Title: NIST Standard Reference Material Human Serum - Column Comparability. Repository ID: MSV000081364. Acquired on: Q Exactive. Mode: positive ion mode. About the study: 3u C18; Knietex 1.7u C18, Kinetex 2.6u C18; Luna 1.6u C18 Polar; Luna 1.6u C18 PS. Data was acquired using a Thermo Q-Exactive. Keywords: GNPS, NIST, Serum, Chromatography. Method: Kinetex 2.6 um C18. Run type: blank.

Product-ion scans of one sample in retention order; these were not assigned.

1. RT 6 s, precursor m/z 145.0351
{"data": [[56.9652, 4], [62.9294, 5], [84.9597, 97], [97.0075, 9], [100.1118, 3], [102.9702, 28], [103.9555, 3], [104.0086, 3], [118.9672, 3], [120.9807, 15], [121.9661, 31], [122.0192, 100], [135.0075, 3]]}

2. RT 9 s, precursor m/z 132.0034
{"data": [[69.0702, 2], [71.9297, 12], [72.9373, 68], [86.0965, 48], [88.0042, 4], [88.0229, 2], [89.9397, 6], [90.9035, 4], [90.9476, 36], [97.0079, 16], [98.0072, 2], [99.0032, 49], [107.9501, 11], [108.9583, 9], [113.9636, 42], [122.0191, 100], [125.9608, 18]]}

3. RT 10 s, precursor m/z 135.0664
{"data": [[55.9349, 2], [84.9598, 6], [90.9480, 3], [97.0076, 6], [107.0855, 2], [108.0556, 4], [133.0351, 2], [135.0661, 100]]}

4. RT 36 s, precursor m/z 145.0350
{"data": [[56.9653, 3], [62.9294, 5], [84.9597, 86], [97.0075, 10], [102.9702, 22], [103.9554, 2], [104.0085, 2], [120.9807, 14], [121.9660, 22], [122.0191, 100]]}

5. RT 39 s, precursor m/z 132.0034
{"data": [[71.9295, 5], [72.9373, 50], [86.0964, 26], [88.0042, 6], [89.0020, 5], [89.9400, 3], [90.9031, 3], [90.9476, 27], [97.0076, 16], [98.0072, 3], [99.0031, 57], [107.9503, 6], [108.9579, 7], [113.9636, 33], [122.0191, 100], [125.9607, 10]]}

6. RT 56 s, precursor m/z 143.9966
{"data": [[56.9652, 4], [84.9597, 100], [97.0076, 5], [102.9702, 28], [116.9716, 2], [120.0235, 8], [120.9808, 16], [121.9660, 8], [122.0191, 42], [138.9913, 2]]}

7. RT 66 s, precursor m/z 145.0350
{"data": [[56.9652, 3], [62.9294, 2], [84.9597, 67], [97.0075, 9], [102.9702, 19], [120.9808, 12], [121.9660, 16], [122.0192, 100]]}

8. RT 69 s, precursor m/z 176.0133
{"data": [[55.9349, 4], [71.0756, 3], [78.9971, 4], [88.9677, 5], [97.0075, 24], [106.9918, 36], [114.9712, 4], [125.0024, 100], [128.9508, 30], [135.9453, 18], [146.9613, 25], [149.0321, 3], [153.9556, 11], [158.0031, 24], [176.0134, 18]]}

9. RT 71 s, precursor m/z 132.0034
{"data": [[71.9297, 4], [72.9373, 41], [86.0964, 17], [88.0043, 4], [89.9399, 4], [90.9476, 21], [97.0076, 15], [98.0072, 3], [99.0032, 54], [107.9503, 4], [108.9581, 7], [113.9637, 24], [122.0192, 100], [125.9610, 7]]}

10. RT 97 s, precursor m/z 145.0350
{"data": [[56.9652, 3], [62.9294, 2], [84.9597, 66], [97.0075, 9], [102.9701, 19], [120.9807, 10], [121.9661, 14], [122.0191, 100], [145.0352, 2]]}

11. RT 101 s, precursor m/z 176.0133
{"data": [[55.9349, 7], [88.9684, 4], [97.0074, 24], [106.9920, 25], [114.9718, 4], [125.0024, 100], [125.9620, 3], [128.9508, 28], [128.9591, 4], [135.9453, 7], [146.9617, 28], [153.9557, 12], [158.0027, 21], [176.0137, 12]]}

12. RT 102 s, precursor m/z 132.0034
{"data": [[71.9296, 4], [72.9374, 42], [86.0965, 22], [88.0043, 4], [90.9476, 22], [97.0077, 15], [99.0032, 56], [107.9508, 3], [108.9582, 5], [113.9636, 24], [122.0192, 100], [125.9609, 7]]}

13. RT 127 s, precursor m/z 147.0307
{"data": [[64.9277, 7], [84.9599, 2], [88.9525, 15], [97.0075, 18], [105.9540, 3], [120.0238, 6], [120.0554, 2], [122.0192, 14], [123.0228, 10], [123.9643, 32], [124.0148, 100], [130.0080, 3], [142.0251, 18], [147.0307, 2]]}

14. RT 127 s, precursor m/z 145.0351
{"data": [[56.9652, 3], [84.9597, 62], [97.0076, 9], [102.9702, 19], [120.9808, 9], [121.9661, 15], [122.0192, 100]]}

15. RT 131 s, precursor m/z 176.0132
{"data": [[53.9653, 2], [55.0541, 2], [55.9347, 5], [87.9945, 3], [97.0074, 21], [106.9918, 38], [114.9711, 3], [125.0024, 100], [128.9502, 24], [135.9453, 6], [146.9613, 24], [148.0190, 3], [153.9559, 4], [158.0027, 25], [176.0136, 13]]}

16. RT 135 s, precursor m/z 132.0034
{"data": [[71.9296, 4], [72.9373, 37], [86.0965, 16], [88.0042, 3], [90.9031, 3], [90.9477, 19], [97.0076, 15], [99.0032, 50], [104.0087, 3], [107.9503, 4], [108.9584, 5], [113.9636, 21], [122.0192, 100], [125.9608, 7]]}

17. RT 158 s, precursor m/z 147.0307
{"data": [[64.9277, 7], [78.9973, 2], [84.9599, 2], [88.9527, 10], [97.0075, 12], [120.0238, 3], [122.0193, 14], [123.0229, 3], [123.9644, 27], [124.0149, 100], [130.0077, 2], [142.0257, 14], [147.0308, 3]]}

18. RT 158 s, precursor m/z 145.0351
{"data": [[56.9653, 3], [62.9295, 2], [84.9598, 61], [97.0076, 8], [102.9702, 17], [120.9809, 10], [121.9662, 12], [122.0192, 100]]}

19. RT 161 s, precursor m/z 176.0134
{"data": [[55.9348, 5], [78.9972, 3], [90.9477, 3], [97.0079, 19], [98.1270, 3], [106.9920, 27], [107.9502, 3], [114.9717, 4], [125.0026, 100], [125.9616, 5], [128.9507, 28], [131.0022, 3], [135.9454, 15], [146.9612, 27], [148.0181, 3], [153.9557, 6], [158.0033, 16], [176.0138, 13]]}

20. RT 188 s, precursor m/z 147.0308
{"data": [[64.9276, 14], [84.9599, 9], [88.9527, 14], [97.0076, 16], [102.9707, 2], [105.9538, 10], [120.0239, 2], [122.0191, 16], [123.0228, 3], [123.9644, 78], [124.0149, 100], [142.0257, 18]]}

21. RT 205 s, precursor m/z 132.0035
{"data": [[71.9297, 2], [72.9374, 34], [80.9926, 4], [86.0965, 23], [88.0043, 8], [88.0231, 6], [89.9400, 2], [90.9034, 2], [90.9477, 19], [97.0077, 19], [98.0071, 4], [99.0032, 51], [107.9506, 4], [108.9583, 6], [113.9636, 24], [122.0192, 100], [125.9606, 7]]}

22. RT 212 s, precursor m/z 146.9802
{"data": [[64.9276, 18], [84.9598, 9], [88.9525, 10], [97.0074, 13], [102.9703, 2], [105.9539, 8], [106.9633, 2], [122.0189, 15], [122.9697, 2], [123.0228, 3], [123.9644, 100], [124.0149, 89], [138.0347, 2], [142.0255, 17], [146.9806, 2]]}

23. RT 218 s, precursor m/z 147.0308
{"data": [[64.9276, 20], [84.9599, 9], [88.9525, 11], [97.0075, 11], [105.9536, 8], [122.0191, 17], [123.0234, 3], [123.9644, 100], [124.0149, 93], [142.0258, 10], [147.0310, 3]]}

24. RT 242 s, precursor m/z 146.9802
{"data": [[64.9275, 16], [84.9596, 9], [88.9526, 7], [97.0075, 12], [105.9540, 8], [122.0192, 12], [123.0230, 2], [123.9643, 100], [124.0149, 71], [142.0257, 10]]}

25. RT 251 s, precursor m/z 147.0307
{"data": [[64.9276, 19], [84.9596, 11], [88.9526, 7], [97.0074, 7], [102.9703, 2], [105.9538, 10], [106.9631, 2], [122.0191, 10], [123.0226, 2], [123.9643, 100], [124.0148, 69], [142.0256, 9], [147.0311, 2]]}

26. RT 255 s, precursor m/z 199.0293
{"data": [[55.9348, 6], [74.0967, 55], [88.9683, 6], [97.0076, 19], [100.0755, 9], [106.9917, 32], [125.0026, 100], [128.9505, 31], [135.9451, 9], [146.9615, 41], [153.9560, 14], [158.0030, 43], [158.9613, 18], [169.0796, 7], [174.9850, 17], [176.0133, 17], [176.9828, 6], [181.1155, 47]]}

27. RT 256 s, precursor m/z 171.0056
{"data": [[99.0033, 13], [122.0192, 63], [125.9609, 2], [130.9666, 2], [132.0036, 16], [148.9772, 8], [149.9410, 8], [150.0143, 100]]}

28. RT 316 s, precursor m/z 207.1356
{"data": [[84.9598, 100], [102.9703, 22], [115.9645, 3], [120.9811, 10], [125.9865, 15], [143.9969, 41], [149.0598, 9], [162.0077, 8], [174.9854, 3], [184.9689, 10], [207.1365, 3]]}

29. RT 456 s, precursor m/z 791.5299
{"data": [[67.0543, 3], [81.0552, 3], [86.0965, 35], [89.9396, 2], [104.1073, 3], [124.9999, 4], [146.9820, 33], [181.9675, 3], [184.0734, 100], [185.0765, 5], [186.9941, 2], [231.9744, 2], [383.7560, 3]]}

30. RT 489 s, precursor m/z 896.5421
{"data": [[73.8863, 6], [86.0964, 65], [146.9817, 100], [270.1868, 7], [416.3413, 8], [645.4769, 15], [754.8375, 7]]}

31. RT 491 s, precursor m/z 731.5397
{"data": [[60.0812, 3], [86.0964, 12], [124.9997, 5], [184.0732, 100], [185.0768, 11]]}

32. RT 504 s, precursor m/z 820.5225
{"data": [[86.0965, 53], [91.0541, 2], [91.9290, 3], [104.1066, 5], [124.9999, 10], [146.9817, 12], [162.9554, 3], [171.1211, 3], [184.0732, 100], [185.0763, 4], [270.1677, 3], [315.2642, 3], [415.1308, 3], [456.3196, 3], [636.6495, 4]]}

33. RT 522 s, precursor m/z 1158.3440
{"data": [[86.0964, 34], [146.9816, 29], [184.0733, 100], [206.8880, 4], [207.7573, 4], [213.2385, 4], [216.2731, 4], [397.9131, 4], [399.6842, 4], [480.2029, 5], [552.1781, 4], [933.6309, 5], [937.8698, 5]]}

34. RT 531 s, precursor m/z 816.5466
{"data": [[60.0811, 3], [86.0964, 18], [124.9999, 7], [146.9818, 11], [184.0732, 100], [185.0766, 6]]}

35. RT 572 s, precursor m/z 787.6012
{"data": [[60.0812, 3], [86.0965, 15], [124.9998, 4], [184.0733, 100], [185.0769, 13], [186.0779, 4]]}

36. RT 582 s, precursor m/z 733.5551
{"data": [[60.0812, 3], [86.0964, 12], [124.9997, 5], [184.0732, 100], [185.0767, 11]]}

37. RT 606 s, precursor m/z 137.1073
{"data": [[136.0866, 6], [136.1120, 7], [137.0707, 16], [137.0815, 7], [137.1071, 100]]}

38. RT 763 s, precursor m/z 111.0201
{"data": [[70.0655, 34], [87.0040, 41], [88.0043, 100], [89.0018, 12], [94.9915, 8], [97.0094, 88], [98.0072, 11]]}

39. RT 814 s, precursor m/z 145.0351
{"data": [[56.9653, 4], [62.9294, 10], [84.9597, 76], [85.9631, 2], [97.0075, 8], [102.9702, 19], [103.9555, 5], [116.9721, 3], [118.9674, 3], [120.9808, 12], [121.9661, 56], [122.0192, 100], [145.0354, 2]]}

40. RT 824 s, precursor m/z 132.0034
{"data": [[62.9296, 2], [71.9296, 7], [72.9373, 100], [80.9930, 3], [86.0963, 18], [88.0042, 5], [89.0018, 3], [89.9398, 5], [90.9031, 6], [90.9476, 52], [97.0077, 16], [99.0032, 53], [107.9503, 9], [108.9582, 14], [113.9636, 52], [122.0191, 98], [125.9609, 16]]}

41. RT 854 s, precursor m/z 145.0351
{"data": [[56.9652, 3], [62.9294, 6], [84.9597, 70], [97.0075, 8], [102.9702, 19], [103.9555, 3], [120.9807, 12], [121.9660, 38], [122.0191, 100]]}

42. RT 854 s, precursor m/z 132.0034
{"data": [[71.9296, 6], [72.0810, 3], [72.9374, 69], [80.9928, 3], [86.0964, 17], [87.0042, 3], [88.0043, 3], [89.0020, 3], [89.9396, 3], [90.9031, 5], [90.9476, 35], [97.0076, 18], [99.0032, 44], [107.9502, 6], [108.9583, 11], [113.9636, 39], [122.0191, 100], [125.9609, 10]]}

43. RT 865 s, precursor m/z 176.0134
{"data": [[55.9349, 12], [70.9579, 2], [88.9683, 3], [97.0077, 20], [106.9918, 33], [113.9230, 2], [114.9711, 3], [125.0025, 100], [125.9610, 5], [128.9508, 38], [135.9457, 18], [146.9614, 30], [151.9372, 3], [153.9560, 14], [158.0028, 19], [176.0134, 13]]}
